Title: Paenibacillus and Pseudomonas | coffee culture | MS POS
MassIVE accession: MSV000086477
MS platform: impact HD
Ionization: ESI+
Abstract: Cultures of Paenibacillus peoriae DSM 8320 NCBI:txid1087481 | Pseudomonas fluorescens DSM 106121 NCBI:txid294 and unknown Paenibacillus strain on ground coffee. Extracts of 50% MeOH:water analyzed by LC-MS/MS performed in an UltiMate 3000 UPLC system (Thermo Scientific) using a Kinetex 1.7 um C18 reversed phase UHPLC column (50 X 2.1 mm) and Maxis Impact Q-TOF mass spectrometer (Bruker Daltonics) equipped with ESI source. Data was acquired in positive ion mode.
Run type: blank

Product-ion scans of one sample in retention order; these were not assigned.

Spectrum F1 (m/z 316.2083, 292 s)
| m/z | rel. int. |
|---|---|
| 316.2086 | 100 |
| 292.9691 | 6 |
| 268.2467 | 8 |
| 268.1033 | 4 |
| 251.2138 | 5 |
| 196.9989 | 4 |
| 188.0891 | 6 |
| 175.1176 | 5 |
| 149.0973 | 5 |
| 149.0225 | 12 |
| 135.0781 | 5 |
| 111.0753 | 5 |
| 109.0550 | 5 |
| 98.9293 | 5 |
| 97.0569 | 6 |
| 95.9983 | 6 |
| 95.0388 | 7 |
| 81.0192 | 6 |

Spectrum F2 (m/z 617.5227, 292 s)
| m/z | rel. int. |
|---|---|
| 321.2436 | 20 |
| 320.2400 | 100 |
| 319.2267 | 6 |
| 318.2242 | 26 |

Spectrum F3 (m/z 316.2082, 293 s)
| m/z | rel. int. |
|---|---|
| 316.2099 | 100 |
| 270.9663 | 12 |
| 199.9721 | 14 |
| 149.0272 | 16 |
| 148.0850 | 14 |
| 138.0268 | 13 |
| 130.9631 | 12 |
| 121.0592 | 16 |
| 104.9900 | 32 |
| 98.9289 | 13 |
| 97.0011 | 13 |
| 95.9969 | 37 |
| 95.0378 | 19 |
| 81.0189 | 15 |

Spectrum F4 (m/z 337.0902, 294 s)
| m/z | rel. int. |
|---|---|
| 337.0919 | 27 |
| 335.1435 | 6 |
| 292.9621 | 8 |
| 277.1230 | 7 |
| 248.1357 | 7 |
| 221.1099 | 14 |
| 220.1052 | 100 |
| 213.0132 | 7 |
| 195.0590 | 11 |
| 179.0379 | 9 |
| 154.0877 | 7 |
| 150.0556 | 6 |
| 135.0780 | 5 |
| 134.9646 | 6 |
| 131.0451 | 6 |
| 123.0745 | 7 |
| 81.0190 | 9 |

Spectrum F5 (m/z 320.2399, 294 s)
| m/z | rel. int. |
|---|---|
| 320.2397 | 88 |
| 318.2247 | 100 |

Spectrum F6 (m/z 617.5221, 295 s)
| m/z | rel. int. |
|---|---|
| 540.0004 | 3 |
| 321.2427 | 11 |
| 320.2394 | 56 |
| 319.2278 | 27 |
| 318.2242 | 100 |

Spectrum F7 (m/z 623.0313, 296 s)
| m/z | rel. int. |
|---|---|
| 623.0319 | 100 |
| 559.0151 | 5 |
| 558.0125 | 30 |
| 541.0015 | 10 |
| 540.0031 | 91 |
| 477.9818 | 30 |
| 475.9861 | 16 |
| 457.9770 | 5 |
| 455.9815 | 16 |
| 415.9612 | 11 |
| 413.9656 | 11 |
| 393.9613 | 17 |
| 351.9454 | 4 |
| 331.9362 | 8 |
| 322.2455 | 4 |
| 320.2398 | 9 |
| 318.2240 | 16 |
| 171.1159 | 8 |

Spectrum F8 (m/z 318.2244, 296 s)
| m/z | rel. int. |
|---|---|
| 318.2242 | 100 |
| 316.2108 | 1 |

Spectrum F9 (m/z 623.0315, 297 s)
| m/z | rel. int. |
|---|---|
| 623.0311 | 100 |
| 558.0129 | 23 |
| 541.0073 | 6 |
| 540.0031 | 81 |
| 477.9834 | 25 |
| 475.9888 | 15 |
| 455.9806 | 12 |
| 415.9615 | 10 |
| 413.9676 | 8 |
| 393.9568 | 13 |
| 351.9459 | 5 |
| 349.9514 | 4 |
| 331.9375 | 7 |
| 320.2379 | 11 |
| 319.2328 | 7 |
| 318.2252 | 27 |
| 289.9236 | 6 |

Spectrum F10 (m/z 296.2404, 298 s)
| m/z | rel. int. |
|---|---|
| 279.2140 | 25 |
| 261.2006 | 19 |
| 251.2137 | 21 |
| 183.1070 | 100 |
| 169.1263 | 34 |
| 169.0892 | 40 |
| 153.0916 | 23 |
| 141.0898 | 42 |
| 139.0734 | 16 |
| 135.0787 | 38 |
| 123.0390 | 19 |
| 121.0601 | 37 |
| 109.0581 | 30 |
| 107.0407 | 17 |
| 105.0257 | 16 |
| 95.0389 | 57 |
| 93.0236 | 25 |
| 81.0197 | 50 |

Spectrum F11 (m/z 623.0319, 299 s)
| m/z | rel. int. |
|---|---|
| 623.0320 | 100 |
| 558.0140 | 31 |
| 541.0013 | 9 |
| 540.0014 | 93 |
| 477.9826 | 32 |
| 475.9883 | 18 |
| 457.9748 | 5 |
| 455.9781 | 14 |
| 415.9608 | 12 |
| 413.9674 | 11 |
| 393.9615 | 14 |
| 351.9454 | 7 |
| 331.9411 | 8 |
| 319.2259 | 7 |
| 318.2241 | 24 |
| 290.9124 | 5 |
| 289.9247 | 8 |

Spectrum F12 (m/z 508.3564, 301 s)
| m/z | rel. int. |
|---|---|
| 508.3574 | 100 |
| 506.4037 | 2 |
| 506.3484 | 3 |
| 505.3920 | 6 |
| 505.3596 | 4 |
| 348.2369 | 3 |
| 321.2422 | 9 |
| 321.2056 | 1 |
| 320.2396 | 53 |
| 319.2287 | 5 |
| 318.2235 | 19 |
| 302.2289 | 4 |
| 211.0688 | 7 |
| 210.0836 | 4 |
| 196.0622 | 4 |
| 195.0587 | 25 |
| 168.1046 | 1 |
| 109.0578 | 1 |

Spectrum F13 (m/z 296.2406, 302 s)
| m/z | rel. int. |
|---|---|
| 279.2145 | 31 |
| 233.2034 | 27 |
| 183.1062 | 30 |
| 169.0912 | 34 |
| 167.1106 | 25 |
| 153.0923 | 100 |
| 149.0963 | 37 |
| 135.0787 | 82 |
| 123.0768 | 25 |
| 121.0603 | 55 |
| 109.0580 | 51 |
| 107.0417 | 52 |
| 97.0181 | 32 |
| 95.0388 | 54 |
| 93.0227 | 64 |
| 83.0355 | 32 |
| 81.0196 | 46 |
| 79.0036 | 38 |

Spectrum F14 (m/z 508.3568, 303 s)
| m/z | rel. int. |
|---|---|
| 508.3564 | 100 |
| 506.3925 | 1 |
| 506.3439 | 3 |
| 505.3867 | 2 |
| 490.3428 | 1 |
| 348.2400 | 1 |
| 321.2418 | 8 |
| 320.2402 | 48 |
| 319.2259 | 3 |
| 318.2245 | 13 |
| 302.2277 | 4 |
| 211.0674 | 6 |
| 210.0846 | 3 |
| 196.0599 | 1 |
| 195.0586 | 19 |
| 194.0850 | 1 |
| 160.9846 | 1 |
| 104.9503 | 1 |

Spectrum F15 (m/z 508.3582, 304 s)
| m/z | rel. int. |
|---|---|
| 508.3572 | 100 |
| 506.3969 | 9 |
| 506.3449 | 6 |
| 505.3942 | 25 |
| 473.3672 | 4 |
| 321.2445 | 11 |
| 320.2388 | 52 |
| 319.2286 | 12 |
| 318.2240 | 29 |
| 279.2164 | 3 |
| 211.0639 | 7 |
| 210.0828 | 4 |
| 198.1174 | 6 |
| 196.0621 | 7 |
| 195.0595 | 48 |
| 180.0697 | 3 |
| 170.1249 | 3 |
| 107.9229 | 3 |

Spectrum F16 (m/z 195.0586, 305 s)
| m/z | rel. int. |
|---|---|
| 195.0588 | 30 |
| 139.0310 | 6 |
| 138.0283 | 100 |
| 123.0022 | 14 |
| 110.0280 | 23 |
| 108.9961 | 4 |
| 83.0109 | 7 |

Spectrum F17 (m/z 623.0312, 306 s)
| m/z | rel. int. |
|---|---|
| 623.0321 | 90 |
| 559.0203 | 4 |
| 558.0128 | 31 |
| 541.0051 | 12 |
| 540.0022 | 100 |
| 477.9827 | 35 |
| 475.9907 | 19 |
| 455.9797 | 16 |
| 415.9632 | 9 |
| 413.9662 | 9 |
| 393.9595 | 15 |
| 373.9582 | 4 |
| 353.9405 | 7 |
| 351.9491 | 6 |
| 331.9374 | 11 |
| 320.2375 | 5 |
| 318.2251 | 16 |
| 289.9241 | 7 |

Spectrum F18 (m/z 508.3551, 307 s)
| m/z | rel. int. |
|---|---|
| 508.3558 | 100 |
| 506.3947 | 20 |
| 506.3379 | 10 |
| 505.3932 | 47 |
| 505.3321 | 4 |
| 473.3745 | 5 |
| 321.2398 | 10 |
| 320.2404 | 64 |
| 319.2249 | 6 |
| 318.2224 | 34 |
| 210.0840 | 10 |
| 208.1047 | 5 |
| 196.0638 | 17 |
| 195.0584 | 82 |
| 182.9188 | 5 |
| 138.0265 | 6 |
| 110.0156 | 4 |
| 109.0569 | 6 |

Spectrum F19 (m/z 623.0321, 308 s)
| m/z | rel. int. |
|---|---|
| 623.0331 | 100 |
| 558.0152 | 31 |
| 541.0071 | 11 |
| 540.0029 | 88 |
| 477.9803 | 31 |
| 475.9861 | 14 |
| 457.9774 | 6 |
| 455.9795 | 15 |
| 415.9631 | 13 |
| 413.9677 | 10 |
| 393.9585 | 15 |
| 351.9439 | 5 |
| 331.9391 | 6 |
| 320.2393 | 6 |
| 318.2259 | 9 |
| 290.9088 | 4 |
| 289.9246 | 4 |
| 195.0573 | 4 |

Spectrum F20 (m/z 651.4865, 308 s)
| m/z | rel. int. |
|---|---|
| 356.2180 | 2 |
| 337.0899 | 3 |
| 321.2407 | 5 |
| 320.2406 | 23 |
| 319.2275 | 20 |
| 318.2242 | 100 |
| 195.0584 | 2 |

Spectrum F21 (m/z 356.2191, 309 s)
| m/z | rel. int. |
|---|---|
| 321.2463 | 20 |
| 320.2401 | 100 |
| 195.0581 | 11 |
| 194.0875 | 3 |
| 160.9834 | 4 |
| 148.9798 | 3 |
| 134.9636 | 3 |
| 123.0743 | 3 |
| 107.9232 | 3 |

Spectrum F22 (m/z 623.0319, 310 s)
| m/z | rel. int. |
|---|---|
| 623.0316 | 100 |
| 558.0117 | 29 |
| 541.0090 | 11 |
| 540.0020 | 89 |
| 477.9822 | 36 |
| 475.9878 | 20 |
| 457.9747 | 5 |
| 455.9799 | 15 |
| 415.9610 | 10 |
| 413.9673 | 12 |
| 393.9591 | 16 |
| 351.9463 | 9 |
| 333.9335 | 4 |
| 331.9397 | 8 |
| 320.2398 | 11 |
| 318.2250 | 6 |
| 289.9252 | 4 |

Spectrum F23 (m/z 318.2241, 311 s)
| m/z | rel. int. |
|---|---|
| 318.2244 | 100 |
| 316.0957 | 2 |
| 272.1882 | 2 |
| 202.0439 | 3 |
| 154.9484 | 2 |
| 149.0325 | 2 |

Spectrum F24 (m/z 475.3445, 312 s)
| m/z | rel. int. |
|---|---|
| 475.3457 | 10 |
| 473.3643 | 12 |
| 320.2399 | 6 |
| 319.2156 | 2 |
| 318.2238 | 2 |
| 303.2318 | 3 |
| 302.2285 | 7 |
| 251.0202 | 3 |
| 228.9579 | 2 |
| 197.0681 | 12 |
| 196.0650 | 100 |
| 195.0610 | 21 |
| 191.0818 | 3 |
| 160.9846 | 4 |
| 154.9740 | 2 |
| 138.0281 | 2 |
| 128.9174 | 2 |

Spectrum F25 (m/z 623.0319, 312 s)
| m/z | rel. int. |
|---|---|
| 623.0322 | 100 |
| 558.0142 | 29 |
| 541.0045 | 7 |
| 540.0018 | 88 |
| 477.9835 | 35 |
| 475.9865 | 21 |
| 455.9802 | 16 |
| 415.9591 | 13 |
| 413.9691 | 10 |
| 393.9587 | 14 |
| 353.9404 | 5 |
| 351.9449 | 4 |
| 331.9380 | 6 |
| 321.2433 | 5 |
| 320.2404 | 14 |
| 289.9245 | 5 |
| 287.9312 | 7 |

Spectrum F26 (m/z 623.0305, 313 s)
| m/z | rel. int. |
|---|---|
| 623.0322 | 100 |
| 558.0120 | 23 |
| 541.0015 | 8 |
| 540.0030 | 81 |
| 477.9829 | 29 |
| 475.9878 | 14 |
| 455.9838 | 15 |
| 415.9626 | 8 |
| 413.9689 | 11 |
| 393.9608 | 14 |
| 351.9428 | 7 |
| 331.9363 | 5 |
| 322.2463 | 5 |
| 321.2441 | 11 |
| 320.2390 | 12 |
| 291.9229 | 4 |
| 195.0590 | 4 |
| 125.9509 | 5 |

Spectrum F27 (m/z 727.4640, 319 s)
| m/z | rel. int. |
|---|---|
| 727.4639 | 100 |
| 686.4338 | 1 |
| 346.2638 | 1 |
| 337.0877 | 1 |
| 291.2075 | 1 |
| 287.1079 | 1 |
| 195.0588 | 1 |
| 162.9625 | 1 |
| 134.9620 | 1 |
| 118.9286 | 1 |

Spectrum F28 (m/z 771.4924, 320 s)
| m/z | rel. int. |
|---|---|
| 771.4921 | 100 |
| 684.4359 | 1 |
| 683.4444 | 1 |
| 446.3045 | 1 |
| 195.0575 | 2 |
| 89.0117 | 2 |

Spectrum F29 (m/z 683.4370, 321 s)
| m/z | rel. int. |
|---|---|
| 683.4360 | 100 |
| 680.4990 | 1 |
| 661.3931 | 1 |
| 519.2587 | 1 |
| 320.2456 | 1 |
| 195.0609 | 2 |

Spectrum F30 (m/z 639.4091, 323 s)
| m/z | rel. int. |
|---|---|
| 639.4085 | 100 |
| 519.2585 | 1 |
| 337.0870 | 1 |
| 318.2347 | 1 |
| 228.9570 | 3 |
| 195.0599 | 2 |
| 194.0885 | 1 |
| 160.9836 | 1 |
| 134.9650 | 1 |
| 121.0589 | 1 |
